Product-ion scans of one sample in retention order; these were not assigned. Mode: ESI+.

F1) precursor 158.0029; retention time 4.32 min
146.9613:50
135.9453:97
128.9508:189
125.0026:863
117.9597:113
115.9643:197
106.9922:999
102.0917:43
97.0079:262
78.9975:198
74.9381:80
55.9351:146

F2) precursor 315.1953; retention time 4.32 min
315.1926:93
297.1857:77
229.1225:202
189.0909:295
165.1273:999
163.0753:865
161.0964:46
135.0802:115
123.1170:141
121.1015:145
109.1013:42
95.0860:42

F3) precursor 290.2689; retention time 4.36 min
290.2685:859
272.2583:78
255.0825:98
243.2509:107
242.2476:999
145.1014:73
135.0804:75
122.0812:213
119.0858:45
118.0863:105
109.1015:124
105.0702:40
88.0761:121
81.0704:80
74.0605:219
65.0121:67
65.0084:47
58.0658:106
57.0704:97
56.0501:146

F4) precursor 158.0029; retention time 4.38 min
146.9612:47
135.9453:93
128.9508:181
125.0026:910
117.9596:99
115.9642:197
106.9922:999
97.0079:289
78.9975:194
74.9380:74
55.9351:145

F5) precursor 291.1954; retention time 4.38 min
291.1950:81
243.2512:83
242.2477:255
145.1011:89
137.0958:42
135.0805:129
131.0854:84
119.0857:124
109.1015:999
107.0854:89
105.0699:45
95.0857:124
93.0702:77
91.0548:40
81.0703:98
79.0547:40
74.0604:78
69.0704:80
67.0547:133
57.0705:43
55.0548:45

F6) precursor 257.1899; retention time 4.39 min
257.1896:535
239.1788:148
215.1793:107
213.1635:149
199.1479:414
197.1322:123
183.1167:133
173.1323:276
171.1166:138
159.1167:191
157.1011:235
145.1010:144
143.0853:116
135.0804:182
133.1014:109
131.0857:108
121.1013:999
119.0856:185
109.1013:118
107.0858:170
95.0858:99
93.0703:108

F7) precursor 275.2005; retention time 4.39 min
275.2000:779
257.1897:265
199.1480:311
175.1115:251
173.1323:999
159.1166:690
157.1010:362
147.1166:682
145.1011:532
137.0960:363
135.0804:386
133.1011:868
131.0854:417
121.1013:522
119.0856:689
109.1012:251
107.0859:473
105.0701:645
95.0858:619
93.0703:457
91.0547:290
81.0704:270

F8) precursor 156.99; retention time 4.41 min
142.0776:58
133.9746:169
126.9555:43
125.0026:986
115.9643:999
106.9922:899
97.0079:294
92.9485:96
78.9975:171
74.9381:302

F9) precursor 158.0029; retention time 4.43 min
146.9612:45
135.9453:83
128.9507:195
125.0026:939
117.9596:108
115.9642:193
106.9922:999
102.0916:48
97.0079:291
78.9975:198
74.9380:83
55.9351:151

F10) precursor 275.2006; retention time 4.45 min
275.1997:999
173.1322:351
161.1328:320
159.1168:408
147.1166:738
145.1008:353
135.0804:226
133.1012:792
131.0853:300
121.1010:235
119.0856:618
117.0699:221
107.0858:365
105.0701:755
95.0858:408
93.0702:380
91.0545:444
81.0703:482
79.0546:270
69.0704:272
67.0547:249
55.0548:217

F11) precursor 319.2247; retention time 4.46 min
319.2234:999
307.2017:25
279.0778:26
107.0858:26
64.9834:191
61.0112:35
57.0798:22
57.0768:22

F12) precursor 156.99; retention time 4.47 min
133.9746:176
125.0025:944
115.9642:999
106.9922:899
97.0079:302
92.9484:94
78.9975:169
74.9380:310

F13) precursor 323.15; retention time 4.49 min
323.1467:999
308.1231:48
307.1200:142
304.1325:58
293.0997:171
292.0963:569
134.0600:37

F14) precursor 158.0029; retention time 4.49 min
146.9613:46
135.9454:91
128.9508:185
125.0026:918
117.9597:106
115.9643:203
106.9922:999
97.0080:281
78.9975:201
74.9381:84
55.9351:140

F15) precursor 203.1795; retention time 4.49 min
203.1794:999
180.9839:127
175.1480:105
162.9732:110
161.1323:289
147.1167:943
145.1010:86
133.1012:399
123.1170:100
121.1012:219
119.0857:419
109.1014:542
107.0858:339
105.0702:326
102.9705:57
95.0859:596
93.0703:129
91.0546:100
84.9602:470
81.0704:299
69.0704:119
67.0549:108

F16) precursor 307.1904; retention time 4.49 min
292.0969:99
205.1589:47
147.0805:55
135.0808:52
133.1012:56
131.0855:102
121.1016:48
119.0857:134
117.0703:57
111.0443:999
107.0858:61
107.0496:121
105.0702:142
95.0858:98
93.0703:182
91.0548:97
83.0497:758
81.0704:172
79.0550:107
67.0547:158
57.0342:265
55.0548:121

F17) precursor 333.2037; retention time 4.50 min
333.2026:92
318.0359:82
302.1805:84
301.1773:999

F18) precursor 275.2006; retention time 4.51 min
275.2003:999
257.1895:239
173.1322:257
161.0961:257
159.1169:496
149.1323:282
147.1169:652
145.1009:303
135.1169:273
133.1012:963
131.0857:229
121.1013:257
119.0858:960
109.1015:234
107.0859:372
105.0701:703
95.0860:506
93.0704:450
91.0547:452
81.0705:427
71.0862:244
69.0705:330

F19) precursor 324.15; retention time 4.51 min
324.1497:999
309.1261:57
308.1234:218
305.1362:87
294.1024:153
293.0999:733
292.0964:75
290.1127:29
134.0602:34

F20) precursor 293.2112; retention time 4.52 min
275.1999:235
177.1275:461
163.1118:300
161.0962:301
159.1163:209
151.1117:999
135.1168:203
133.1011:358
119.0857:237
109.1014:210
107.0860:372
99.0807:334
95.0859:405
95.0495:357
93.0701:436
91.0545:278
81.0704:359
79.0547:289
71.0861:507
69.0705:227
67.0548:229
55.0550:238

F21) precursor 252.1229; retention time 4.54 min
211.0794:65
210.0760:999
183.0846:51
182.0811:859
168.0291:127
140.0342:331

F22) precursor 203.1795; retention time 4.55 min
203.1793:999
175.1480:89
161.1324:305
148.1200:50
147.1168:847
135.1169:54
133.1012:521
123.1169:140
121.1013:203
119.0857:488
109.1014:507
107.0859:278
105.0702:476
95.0859:619
93.0703:126
91.0545:54
84.9602:53
83.0860:80
81.0704:411
69.0705:130
67.0549:56
55.0549:62

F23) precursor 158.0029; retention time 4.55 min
146.9613:50
135.9454:84
128.9508:170
125.0027:992
117.9597:128
115.9643:234
106.9923:999
102.0918:43
97.0080:316
78.9976:179
76.9335:51
74.9381:93
55.9351:134

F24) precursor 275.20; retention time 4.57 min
275.2002:882
161.1319:150
159.1167:255
149.0959:151
147.1166:685
145.1010:297
133.1010:999
131.0854:214
121.1013:181
119.0855:648
109.1012:151
107.0857:296
105.0701:779
95.0858:335
93.0701:317
91.0546:420
83.0859:164
81.0703:388
79.0546:183
69.0703:218
67.0548:247
55.0549:229

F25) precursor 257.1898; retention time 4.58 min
257.1897:488
239.1786:132
213.1641:116
199.1478:346
197.9741:90
197.1317:101
173.1325:203
171.1165:144
169.1011:110
159.1169:184
157.1012:190
145.1011:265
143.0854:141
135.0802:172
131.0854:158
121.1013:999
119.0856:182
109.1014:129
107.0857:119
105.0701:103
95.0858:96
93.0700:96

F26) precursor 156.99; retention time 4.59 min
133.9745:187
125.0026:878
115.9642:999
106.9922:809
97.0079:276
92.9484:102
78.9975:141
74.9380:310

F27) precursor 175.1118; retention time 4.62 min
175.1116:999
160.0881:81
157.1007:98
151.9400:45
147.1167:64
147.0803:84
146.0724:25
142.0775:39
134.9544:24
133.9301:42
133.1012:87
133.0648:37
131.0853:18
125.0026:24
121.0649:49
119.0857:130
116.9719:19
106.9920:22
105.0701:103
95.0858:22
91.0545:17
81.0703:16

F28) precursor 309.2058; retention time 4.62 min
249.1462:54
135.0802:183
113.0598:999
109.0648:189
95.0495:273
93.0699:51
85.0650:199
81.0702:46
67.0547:70
57.0341:109

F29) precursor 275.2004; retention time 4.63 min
275.2003:999
257.1902:224
173.1326:273
161.1325:265
159.1169:384
147.1167:901
145.1013:306
133.1012:995
131.0856:321
121.1013:270
119.0857:961
109.1014:190
107.0858:332
105.0701:879
95.0859:344
93.0702:370
91.0546:484
81.0703:512
79.0549:198
69.0706:275
67.0548:293
55.0550:260

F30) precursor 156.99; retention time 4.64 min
133.9746:173
125.0026:844
115.9642:999
106.9922:756
97.0079:263
92.9485:101
78.9975:155
74.9381:316

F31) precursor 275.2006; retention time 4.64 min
275.2002:662
173.1326:219
161.1324:227
159.1168:301
149.0959:209
147.1167:809
145.1011:330
133.1011:999
131.0854:227
121.1013:319
119.0857:968
109.1013:238
107.0858:406
105.0701:842
95.0859:456
93.0703:458
91.0546:631
83.0860:215
81.0704:547
79.0547:283
69.0705:272
67.0548:339

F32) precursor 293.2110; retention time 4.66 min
235.2056:173
161.1324:143
147.1167:213
135.1168:569
133.1012:249
123.1169:197
121.1013:627
119.0856:218
111.0807:155
109.1014:681
107.0858:354
105.0702:148
97.1015:270
95.0859:998
93.0703:432
91.0546:155
83.0860:348
81.0704:999
79.0547:244
69.0705:358
67.0548:693
55.0549:236

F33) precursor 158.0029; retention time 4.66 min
135.9453:76
128.9508:165
125.0026:962
117.9596:131
115.9642:249
106.9922:999
102.0917:45
97.0079:285
78.9975:202
76.9335:41
74.9381:95
55.9351:137

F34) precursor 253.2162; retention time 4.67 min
217.1951:184
161.1323:197
147.1169:231
135.1168:275
133.1012:323
123.1169:182
121.1013:270
119.0856:245
111.1170:176
109.1014:357
107.0858:210
105.0701:146
97.1015:631
95.0859:649
93.0702:256
91.0546:131
83.0860:656
81.0704:573
69.0705:999
67.0548:302
57.0706:181
55.0549:373

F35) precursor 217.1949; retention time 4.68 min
217.1949:999
175.1480:216
161.1324:423
157.0109:245
149.1324:140
147.1168:423
135.1168:745
133.1012:509
123.1169:116
121.1013:753
119.0857:369
109.1015:291
107.0858:266
105.0702:248
95.0859:436
93.0703:346
91.0546:197
83.0860:95
81.0704:299
79.0547:156
69.0705:91
67.0549:214

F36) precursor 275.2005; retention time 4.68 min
275.2009:768
173.1326:282
161.1323:160
159.1167:280
157.1010:136
149.0965:164
147.1169:640
145.1013:339
133.1013:999
131.0857:253
121.1013:165
119.0857:641
107.0859:257
105.0703:719
95.0860:291
93.0703:286
91.0547:462
81.0704:375
79.0547:159
69.0704:209
67.0548:209
55.0550:205

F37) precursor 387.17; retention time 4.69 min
385.1530:330
325.1308:981
308.1379:394
297.0997:403
284.0919:630
283.0830:168
215.0577:842
213.0422:165
203.0210:469
201.0414:354
199.0259:223
191.0212:257
189.0056:999
187.0257:275
185.0106:500
177.0055:220
174.9898:424
173.0107:574
171.0312:139
170.9949:246
158.9952:174
157.0156:152

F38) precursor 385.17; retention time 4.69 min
325.1474:183
323.1295:52
308.1379:106
307.1353:999
305.1194:299
303.1036:98
251.0727:52
215.0570:67
189.0059:55
173.0106:43
155.9870:46
95.0858:63
90.9480:46
72.9377:45
66.0121:42
55.9350:83

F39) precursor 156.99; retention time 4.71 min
133.9746:181
125.0026:861
115.9642:999
106.9922:828
97.0079:254
92.9484:101
78.9975:146
74.9381:311

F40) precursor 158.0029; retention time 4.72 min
146.9610:42
135.9452:79
128.9507:163
125.0025:999
117.9595:121
115.9642:238
106.9921:964
97.0079:320
78.9975:178
76.9334:47
74.9380:94
55.9351:119

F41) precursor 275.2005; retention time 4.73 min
275.2001:483
159.1167:226
147.1168:519
145.1009:211
135.1169:242
134.1045:176
133.1011:999
131.0855:236
121.1012:332
119.0857:638
109.1013:156
107.0857:375
105.0701:845
95.0858:347
93.0701:458
91.0546:499
83.0859:180
81.0703:474
79.0547:262
69.0705:200
67.0548:321
55.0549:223

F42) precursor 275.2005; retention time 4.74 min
275.2001:626
161.1321:185
159.1168:189
147.1167:499
145.1011:273
135.0805:121
133.1011:999
131.0856:234
121.1012:178
119.0856:656
109.1013:175
107.0857:286
105.0701:630
95.0858:286
93.0701:258
91.0546:431
83.0860:121
81.0703:419
79.0547:171
69.0704:223
67.0548:232
55.0549:181

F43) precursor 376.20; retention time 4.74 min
376.2017:618
360.1941:78
359.1988:530
358.1958:999
344.1759:72
343.1718:128
320.1389:65
319.1358:167
302.1340:49
212.0819:77
211.0786:339
155.0159:94
57.0706:216

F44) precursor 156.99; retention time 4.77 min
133.9746:184
125.0025:838
115.9642:999
106.9922:753
97.0079:269
92.9484:96
78.9975:152
74.9380:327

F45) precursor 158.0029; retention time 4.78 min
135.9453:62
133.9746:46
128.9508:139
125.0026:999
117.9596:135
115.9643:248
106.9922:931
97.0079:297
78.9975:186
76.9335:44
74.9381:87
55.9351:109

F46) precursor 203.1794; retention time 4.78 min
203.1793:999
180.9840:60
175.1482:101
161.1323:307
160.1230:61
148.1199:61
147.1167:925
135.1167:61
133.1011:461
123.1169:122
121.1013:234
119.0856:464
109.1014:487
107.0858:374
105.0702:451
95.0859:653
93.0702:135
91.0546:78
84.9601:204
81.0704:463
69.0704:125
67.0548:61

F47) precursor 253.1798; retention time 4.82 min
193.1586:705
179.1064:288
177.1267:275
175.1479:739
161.0960:233
159.1165:346
149.1321:313
139.0754:450
137.0960:255
135.1166:443
133.1011:624
121.1015:319
119.0856:705
109.1015:392
107.0858:509
105.0702:340
95.0859:798
93.0703:665
83.0859:265
81.0703:566
69.0705:999
57.0706:265

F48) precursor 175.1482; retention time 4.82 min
175.1480:999
157.1012:33
152.9647:37
151.9405:57
147.1167:195
134.9539:39
134.1042:40
133.9302:70
133.1012:472
131.0854:31
120.0888:40
119.0856:640
107.0858:99
105.0702:370
95.0859:152
93.0702:77
91.0547:89
83.0861:31
81.0703:194
69.0704:64
55.0550:37

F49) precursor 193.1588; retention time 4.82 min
193.1587:999
175.1481:587
149.1324:165
147.1168:177
137.0961:249
135.1169:557
133.1012:363
123.0806:165
121.1014:158
119.0857:390
109.1015:273
109.0651:127
107.0859:308
105.0702:220
97.0653:111
95.0859:399
93.0703:277
83.0860:118
83.0496:99
81.0704:270
69.0705:260
55.0549:100

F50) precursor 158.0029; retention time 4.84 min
135.9453:66
133.9746:41
128.9508:138
125.0026:962
117.9597:151
115.9643:277
106.9922:999
102.0916:43
97.0080:306
78.9976:196
76.9335:50
74.9381:117
55.9351:116

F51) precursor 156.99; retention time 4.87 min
133.9746:169
125.0026:757
115.9642:999
106.9922:708
97.0079:244
92.9484:94
78.9975:131
74.9380:317

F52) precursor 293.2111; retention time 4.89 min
293.2101:274
275.2002:999
201.1276:117
163.1117:113
149.1321:128
149.0961:237
147.1167:125
145.1011:279
133.1009:251
131.0853:250
121.1011:206
119.0856:220
109.1012:280
107.0859:404
105.0702:245
95.0859:294
95.0494:125
93.0702:304
81.0702:373
79.0546:230
67.0547:239
55.0548:121

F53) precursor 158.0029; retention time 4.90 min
146.9611:41
135.9453:65
133.9745:42
128.9508:142
125.0026:999
117.9596:157
115.9642:284
106.9922:899
97.0079:312
78.9975:178
76.9334:47
74.9380:104
55.9351:104

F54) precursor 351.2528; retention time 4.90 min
259.2053:999
241.1943:279
185.1325:273
175.1477:253
161.1323:587
159.1169:360
149.1325:389
147.1167:807
145.1010:381
135.1169:668
133.1012:892
131.0853:300
121.1011:606
119.0856:618
109.1014:358
107.0858:678
105.0700:541
95.0859:551
93.0702:740
81.0703:582
79.0547:484
67.0549:433

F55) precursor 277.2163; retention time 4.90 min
277.2159:797
161.1326:198
149.1324:304
147.1167:248
135.1168:628
133.1009:300
121.1012:541
119.0858:282
109.1013:406
107.0858:712
105.0703:300
95.0857:532
95.0494:137
93.0702:999
91.0546:170
83.0859:178
81.0703:725
79.0547:442
71.0862:136
69.0704:302
67.0548:563
55.0548:223

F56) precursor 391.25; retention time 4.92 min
391.2455:41
150.0269:42
149.0233:999
71.0861:134
57.0706:102

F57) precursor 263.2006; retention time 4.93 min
263.2008:200
220.9060:220
202.8957:120
177.1274:241
149.1326:220
147.1166:190
135.1169:615
133.1015:175
121.1013:778
119.0858:270
109.1015:264
107.0857:796
105.0700:138
95.0858:404
93.0702:999
91.0548:182
83.0860:183
81.0704:364
79.0547:488
69.0704:195
67.0550:242
55.0549:136

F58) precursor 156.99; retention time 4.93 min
133.9746:163
125.0026:634
115.9642:999
106.9922:567
97.0079:190
92.9485:109
78.9975:103
74.9380:316

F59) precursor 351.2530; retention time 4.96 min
259.2054:971
199.1479:235
185.1323:264
171.1172:241
161.1325:635
159.1169:442
149.1325:476
147.1167:999
145.1013:383
135.1168:612
133.1011:782
131.0853:241
121.1012:670
119.0857:849
107.0858:588
105.0700:587
95.0859:436
93.0703:752
91.0546:352
81.0705:558
79.0547:437
67.0549:389

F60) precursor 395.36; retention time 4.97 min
395.3630:317
378.3557:46
377.3523:430
312.1198:62
311.1169:456
198.2050:58
198.1852:59
197.2011:999
182.1540:152
180.1744:54
99.1001:42
98.0968:981

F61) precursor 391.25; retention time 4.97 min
391.2463:93
149.0232:999
71.0861:128
57.0706:105

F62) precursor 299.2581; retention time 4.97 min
268.2622:442
217.1952:252
161.1327:292
147.1169:299
135.1168:576
133.1011:419
123.1169:257
121.1014:642
119.0854:235
111.1173:203
109.1013:613
107.0858:360
97.1016:740
97.0652:194
95.0859:999
93.0702:322
83.0860:799
81.0704:893
69.0705:958
67.0548:378
57.0705:263
55.0549:460

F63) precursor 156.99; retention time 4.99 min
133.9746:154
125.0026:629
115.9642:999
106.9922:567
97.0079:180
92.9485:97
78.9975:105
74.9380:302

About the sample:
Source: Euphorbiaceae
Instrument: Q-Exactive Plus
Preparation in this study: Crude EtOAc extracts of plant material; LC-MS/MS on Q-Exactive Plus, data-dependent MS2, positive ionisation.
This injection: method: Q-Exactive Plus, ddMS2, positive mode; setting: New Caledonia; extract: ethyl acetate; material: plant crude extract
Data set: New Caledonian Euphorbiaceae part2
Accession: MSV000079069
